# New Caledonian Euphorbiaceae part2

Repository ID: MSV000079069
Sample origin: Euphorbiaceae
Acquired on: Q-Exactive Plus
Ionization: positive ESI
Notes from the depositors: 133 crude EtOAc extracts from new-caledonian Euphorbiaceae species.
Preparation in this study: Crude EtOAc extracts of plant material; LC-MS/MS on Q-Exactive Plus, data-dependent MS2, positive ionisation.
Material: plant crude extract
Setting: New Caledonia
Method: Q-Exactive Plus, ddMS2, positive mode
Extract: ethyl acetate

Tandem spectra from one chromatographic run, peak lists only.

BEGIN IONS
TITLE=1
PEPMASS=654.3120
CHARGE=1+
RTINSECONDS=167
71.050 4
85.029 5
231.101 16
249.112 10
291.122 100
292.126 13
END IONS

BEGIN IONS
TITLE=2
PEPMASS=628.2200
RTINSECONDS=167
254.081 6
256.096 19
266.081 6
291.122 5
292.126 4
322.143 28
404.113 100
405.116 13
460.175 20
461.178 4
572.154 6
628.217 29
END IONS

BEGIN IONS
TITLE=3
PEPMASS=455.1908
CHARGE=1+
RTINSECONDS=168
65.882 4
114.092 72
115.095 5
145.065 24
158.073 5
169.065 4
173.060 17
173.096 31
189.089 4
201.091 51
209.165 5
228.159 9
229.163 4
233.117 100
234.121 6
END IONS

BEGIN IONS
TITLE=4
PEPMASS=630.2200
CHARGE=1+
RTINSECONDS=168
254.081 6
255.085 5
256.097 19
257.100 15
266.081 6
267.084 5
322.143 20
323.147 26
324.149 5
404.113 52
405.116 100
406.119 27
460.175 6
461.179 22
462.181 7
573.158 7
630.223 14
END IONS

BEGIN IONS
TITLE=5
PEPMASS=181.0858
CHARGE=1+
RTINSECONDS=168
61.011 5
84.960 7
91.055 21
93.070 36
95.049 6
103.055 13
116.972 2
119.049 6
120.057 4
121.065 51
125.060 3
135.081 2
137.060 3
138.068 7
139.075 2
148.052 6
149.060 15
151.039 3
152.952 4
157.011 9
159.006 3
166.062 39
174.985 5
181.086 100
END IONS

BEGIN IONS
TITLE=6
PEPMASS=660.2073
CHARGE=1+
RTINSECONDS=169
254.082 6
256.097 22
266.081 7
294.112 9
308.128 100
309.132 12
322.143 17
404.113 50
405.115 7
446.160 10
460.175 33
461.178 7
570.212 19
571.217 5
END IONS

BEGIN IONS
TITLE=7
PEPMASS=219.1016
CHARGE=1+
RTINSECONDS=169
129.070 13
131.086 29
134.956 6
141.070 18
157.065 18
158.073 8
159.007 5
159.080 32
169.065 13
170.072 5
174.068 49
175.075 14
186.067 12
187.075 4
189.091 100
190.094 9
191.107 7
201.091 41
202.094 5
219.102 46
END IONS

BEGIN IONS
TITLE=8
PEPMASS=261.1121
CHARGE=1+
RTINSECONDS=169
131.086 6
141.070 10
157.065 5
159.080 10
169.065 11
170.073 5
174.067 8
175.076 4
186.068 13
189.091 44
191.107 5
201.091 100
202.095 7
219.102 62
220.105 5
261.112 10
END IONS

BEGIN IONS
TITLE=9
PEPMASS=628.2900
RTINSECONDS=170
167.070 6
254.081 4
256.097 20
266.081 5
322.144 29
404.113 100
405.116 14
460.176 21
572.155 5
END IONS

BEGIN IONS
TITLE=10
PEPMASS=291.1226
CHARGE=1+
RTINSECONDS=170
131.086 5
143.086 6
157.065 4
159.080 21
161.096 5
170.072 18
171.080 14
187.075 31
189.091 13
198.068 8
199.075 11
204.078 8
216.078 26
217.084 5
219.102 4
221.117 4
231.101 68
232.105 6
249.112 100
250.115 9
291.125 32
END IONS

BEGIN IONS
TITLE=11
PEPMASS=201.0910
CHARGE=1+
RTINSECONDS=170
141.070 13
146.974 2
155.975 1
158.073 6
158.973 1
169.065 10
170.072 6
171.079 1
173.097 1
183.081 1
186.067 24
187.071 2
201.091 100
END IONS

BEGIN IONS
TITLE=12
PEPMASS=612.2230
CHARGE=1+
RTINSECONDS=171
254.081 5
256.097 18
266.082 4
308.127 7
322.143 26
404.113 100
405.116 11
460.175 18
556.159 9
612.222 32
END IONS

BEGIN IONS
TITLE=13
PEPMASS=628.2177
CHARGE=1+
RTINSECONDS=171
167.070 10
254.082 6
256.097 24
266.081 5
308.128 5
322.143 28
404.113 100
405.115 16
460.175 23
572.154 6
628.217 35
END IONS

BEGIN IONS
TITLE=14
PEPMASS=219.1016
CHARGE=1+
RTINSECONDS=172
63.933 6
129.070 13
131.086 28
141.070 16
157.065 19
158.073 6
159.080 27
169.065 14
170.073 6
174.068 43
175.075 11
186.068 11
189.091 100
190.094 9
191.107 6
201.091 39
202.095 5
219.101 40
END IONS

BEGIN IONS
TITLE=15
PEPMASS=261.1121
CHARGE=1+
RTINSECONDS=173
131.086 6
141.070 10
157.065 4
159.080 11
169.065 10
170.072 6
174.068 9
186.067 14
189.091 44
201.091 100
202.094 8
219.101 60
261.112 9
END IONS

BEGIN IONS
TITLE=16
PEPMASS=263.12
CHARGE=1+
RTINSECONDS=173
132.089 4
141.070 5
142.073 10
158.068 6
159.080 6
160.084 10
169.065 4
170.068 10
171.077 7
174.068 5
175.072 11
176.079 4
186.068 4
187.071 15
189.091 14
190.094 45
191.096 8
192.110 5
201.091 21
202.094 100
203.096 18
219.102 10
220.105 57
221.107 14
END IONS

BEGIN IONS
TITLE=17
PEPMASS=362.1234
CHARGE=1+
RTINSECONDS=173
244.061 6
272.055 61
273.058 4
287.079 14
315.074 23
330.097 100
331.100 8
END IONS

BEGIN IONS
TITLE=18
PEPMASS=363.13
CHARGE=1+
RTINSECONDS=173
244.060 12
256.060 4
272.055 76
273.058 23
287.079 17
288.082 6
315.074 23
316.077 9
330.097 100
331.100 44
END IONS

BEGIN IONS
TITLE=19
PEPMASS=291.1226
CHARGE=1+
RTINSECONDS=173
129.070 5
131.086 6
143.085 6
157.065 6
159.080 17
161.096 6
170.072 22
171.080 12
187.075 30
189.091 13
198.068 9
199.075 10
204.078 11
216.078 27
217.085 5
221.117 4
231.101 73
232.104 6
249.112 100
250.115 8
291.124 32
END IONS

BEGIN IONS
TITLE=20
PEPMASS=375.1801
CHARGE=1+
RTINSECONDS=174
103.055 4
107.049 5
131.049 16
133.065 5
135.081 5
137.060 100
138.063 4
151.075 8
163.075 30
167.070 37
175.075 6
193.086 5
END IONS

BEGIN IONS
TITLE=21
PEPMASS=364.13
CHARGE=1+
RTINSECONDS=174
245.064 8
272.055 19
273.058 60
274.061 13
288.082 14
316.077 22
317.079 6
330.097 8
331.100 100
332.103 29
END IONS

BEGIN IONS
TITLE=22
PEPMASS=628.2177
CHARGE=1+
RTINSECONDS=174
254.081 6
256.097 24
266.082 5
292.096 4
308.128 4
322.144 32
404.113 100
405.116 13
460.175 20
572.156 8
628.218 29
END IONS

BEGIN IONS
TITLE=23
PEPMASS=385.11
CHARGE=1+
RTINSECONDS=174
252.027 17
264.027 57
265.030 14
279.050 21
280.055 10
294.073 22
295.046 33
295.077 7
296.049 9
310.069 100
311.072 28
322.068 7
326.064 9
330.097 11
331.101 5
338.063 90
339.067 27
354.058 15
385.109 23
END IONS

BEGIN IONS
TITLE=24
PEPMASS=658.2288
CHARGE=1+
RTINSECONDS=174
254.081 8
256.097 51
266.081 5
308.128 12
322.144 46
386.101 5
392.111 6
404.113 100
405.116 9
460.176 40
461.179 6
552.130 9
570.139 16
626.202 44
627.201 9
658.231 5
END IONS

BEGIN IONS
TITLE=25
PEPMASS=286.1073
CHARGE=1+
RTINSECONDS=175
172.075 4
199.112 5
225.078 5
226.086 12
240.066 100
241.069 8
244.060 12
254.081 44
255.089 34
256.096 8
272.055 6
286.107 25
END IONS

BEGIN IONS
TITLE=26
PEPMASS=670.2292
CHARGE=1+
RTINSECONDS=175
254.082 16
256.097 30
266.081 16
283.060 5
292.097 6
308.092 5
308.129 7
322.144 50
323.147 6
404.113 100
405.115 10
460.177 15
536.135 11
554.145 11
610.205 9
614.163 5
670.229 26
END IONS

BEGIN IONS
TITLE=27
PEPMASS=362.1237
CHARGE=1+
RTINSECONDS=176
244.061 8
256.059 4
272.055 63
273.060 5
287.079 15
315.073 22
330.097 100
331.100 7
END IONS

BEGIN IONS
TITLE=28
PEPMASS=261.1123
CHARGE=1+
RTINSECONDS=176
63.940 7
131.086 6
141.070 10
157.065 5
159.080 13
169.065 10
170.072 5
174.068 9
175.075 4
186.068 16
188.070 27
189.074 7
189.091 46
191.107 4
201.091 100
202.095 8
219.101 64
220.105 4
242.117 17
243.122 5
261.111 6
END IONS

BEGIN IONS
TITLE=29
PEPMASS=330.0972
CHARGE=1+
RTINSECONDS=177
172.076 9
173.084 17
200.070 5
228.065 36
231.089 5
242.081 23
243.087 6
244.060 73
245.063 5
256.060 91
257.064 9
259.083 7
271.083 17
272.055 100
273.057 8
274.107 19
287.078 23
302.102 74
303.105 7
315.075 16
330.097 78
END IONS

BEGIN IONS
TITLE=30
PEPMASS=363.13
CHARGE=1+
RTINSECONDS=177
244.060 11
256.060 4
272.055 75
273.058 21
287.078 17
288.082 6
315.073 23
316.076 8
330.097 100
331.100 42
END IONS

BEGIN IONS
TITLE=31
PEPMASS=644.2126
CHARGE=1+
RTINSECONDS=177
254.081 5
256.097 11
266.080 6
313.015 4
322.143 7
338.138 7
404.113 100
405.115 11
476.169 5
572.158 9
644.212 23
END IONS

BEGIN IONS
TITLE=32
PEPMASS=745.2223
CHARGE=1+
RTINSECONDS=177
63.929 63
264.027 5
279.050 12
310.068 16
338.062 14
384.105 100
703.055 4
END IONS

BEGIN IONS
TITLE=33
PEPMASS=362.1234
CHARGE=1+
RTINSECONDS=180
244.060 10
256.060 5
272.055 64
273.058 5
287.078 19
315.074 23
330.097 100
331.100 8
END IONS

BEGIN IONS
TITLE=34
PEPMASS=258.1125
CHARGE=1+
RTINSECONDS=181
101.950 5
107.049 9
134.060 9
187.039 24
188.071 100
189.074 7
196.112 19
197.974 5
212.107 29
222.091 17
230.117 27
234.952 6
240.102 49
258.112 7
END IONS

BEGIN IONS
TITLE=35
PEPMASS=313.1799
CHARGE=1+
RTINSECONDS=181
95.086 11
133.065 12
137.060 25
151.075 12
161.060 24
171.080 17
185.096 18
197.095 15
199.111 66
201.091 17
209.096 53
211.111 60
213.091 26
223.112 46
225.091 20
225.127 16
227.107 100
228.109 12
239.106 26
241.086 40
241.122 13
253.122 16
265.158 19
266.130 15
267.174 39
277.159 19
295.169 29
313.180 12
END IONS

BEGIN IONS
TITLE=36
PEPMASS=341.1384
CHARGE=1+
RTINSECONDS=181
114.092 21
133.028 8
137.060 100
151.075 9
157.064 5
175.076 18
177.055 5
187.039 11
187.075 29
189.091 21
211.075 13
217.085 17
231.080 17
239.071 25
248.083 8
256.074 8
263.106 31
268.097 10
270.088 32
271.096 42
276.076 13
279.102 19
283.095 15
291.102 63
292.103 14
296.103 9
308.104 13
323.127 9
END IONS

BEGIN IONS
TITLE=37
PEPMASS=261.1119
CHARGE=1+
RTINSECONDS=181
131.086 4
141.070 9
157.065 5
159.080 11
169.065 10
170.072 5
174.067 7
175.075 5
186.068 13
189.091 44
191.106 5
201.091 100
202.094 8
219.101 57
261.109 7
END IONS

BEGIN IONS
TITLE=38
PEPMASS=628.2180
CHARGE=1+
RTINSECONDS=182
254.081 6
256.097 22
266.081 6
322.144 28
404.113 100
405.116 11
460.175 23
572.154 6
628.217 26
END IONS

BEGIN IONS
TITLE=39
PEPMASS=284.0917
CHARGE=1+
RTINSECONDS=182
69.070 1
197.096 1
199.112 2
215.058 4
216.066 7
224.927 2
241.072 3
252.065 10
253.088 1
256.061 1
256.096 3
269.069 2
282.076 7
284.092 100
END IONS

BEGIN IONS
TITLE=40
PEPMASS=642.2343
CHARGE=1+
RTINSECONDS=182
254.080 4
256.096 21
266.081 5
308.127 5
322.143 26
404.113 100
405.116 13
460.175 28
461.180 4
586.169 6
642.233 23
END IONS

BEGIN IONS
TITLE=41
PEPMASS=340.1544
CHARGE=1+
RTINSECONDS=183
268.097 73
269.100 6
284.092 3
292.097 3
322.143 18
340.154 100
END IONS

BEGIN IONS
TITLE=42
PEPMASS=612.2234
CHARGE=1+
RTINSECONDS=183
256.097 16
266.081 4
322.144 24
404.113 100
405.116 11
460.175 20
556.160 7
612.222 25
END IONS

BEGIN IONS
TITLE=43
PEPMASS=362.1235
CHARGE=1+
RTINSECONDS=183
105.055 5
228.066 4
242.081 5
244.061 4
256.060 11
257.068 16
271.084 11
272.055 7
284.055 5
287.079 7
288.051 9
288.086 38
300.050 9
302.102 37
315.074 31
316.080 8
330.097 100
331.100 8
332.076 13
362.126 7
END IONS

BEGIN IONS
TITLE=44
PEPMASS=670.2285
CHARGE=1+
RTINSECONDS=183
254.081 15
256.097 36
266.081 9
283.060 5
292.096 7
308.127 7
322.144 55
323.148 6
404.113 100
405.116 12
460.176 17
536.135 11
554.144 13
610.208 16
614.167 6
670.228 17
END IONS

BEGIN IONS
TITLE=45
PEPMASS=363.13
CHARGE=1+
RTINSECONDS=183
105.055 8
228.065 6
242.081 5
244.060 5
256.060 17
257.067 22
258.072 7
271.083 12
272.055 8
272.088 4
273.061 4
284.055 6
287.079 9
288.050 11
288.086 48
289.090 17
300.050 11
301.054 4
302.102 42
303.105 17
315.074 33
316.078 19
330.097 100
331.100 44
332.074 14
333.079 5
END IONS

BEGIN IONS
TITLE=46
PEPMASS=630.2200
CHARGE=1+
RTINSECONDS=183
254.081 5
255.084 4
256.097 19
257.100 15
266.081 4
267.084 4
293.100 4
322.144 19
323.147 27
324.150 4
404.113 50
405.116 100
406.119 23
460.175 7
461.179 23
462.181 7
573.157 7
630.224 13
END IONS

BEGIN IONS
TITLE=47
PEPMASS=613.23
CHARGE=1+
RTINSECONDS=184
254.081 5
256.096 18
266.081 5
322.143 25
323.147 8
404.113 100
405.116 38
460.175 18
461.179 8
556.160 6
613.226 14
END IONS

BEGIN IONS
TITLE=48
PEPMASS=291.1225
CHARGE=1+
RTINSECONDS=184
129.070 4
131.085 6
143.085 5
157.065 5
159.080 21
161.096 7
170.073 18
171.080 13
187.075 30
189.091 14
198.067 10
199.075 10
204.078 10
216.078 28
217.085 6
219.101 4
221.117 5
231.101 73
232.105 7
249.112 100
250.115 9
291.122 34
END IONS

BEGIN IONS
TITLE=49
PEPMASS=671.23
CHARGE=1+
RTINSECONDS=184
205.085 5
254.081 18
255.086 5
256.096 42
257.099 10
266.081 12
283.059 5
292.097 9
308.093 5
308.128 6
322.144 61
323.147 18
404.113 100
405.115 41
460.177 15
461.180 7
536.134 10
537.134 5
554.143 11
555.147 7
610.206 11
611.209 9
615.165 4
671.232 12
END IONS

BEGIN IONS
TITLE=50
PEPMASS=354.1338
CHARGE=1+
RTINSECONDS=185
256.097 11
281.068 16
282.076 98
283.079 9
296.091 100
297.095 9
336.123 7
354.133 33
END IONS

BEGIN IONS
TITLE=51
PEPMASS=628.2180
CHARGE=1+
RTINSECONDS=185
254.082 5
256.096 19
266.080 5
322.143 26
404.113 100
405.116 14
460.175 19
572.157 4
628.217 24
END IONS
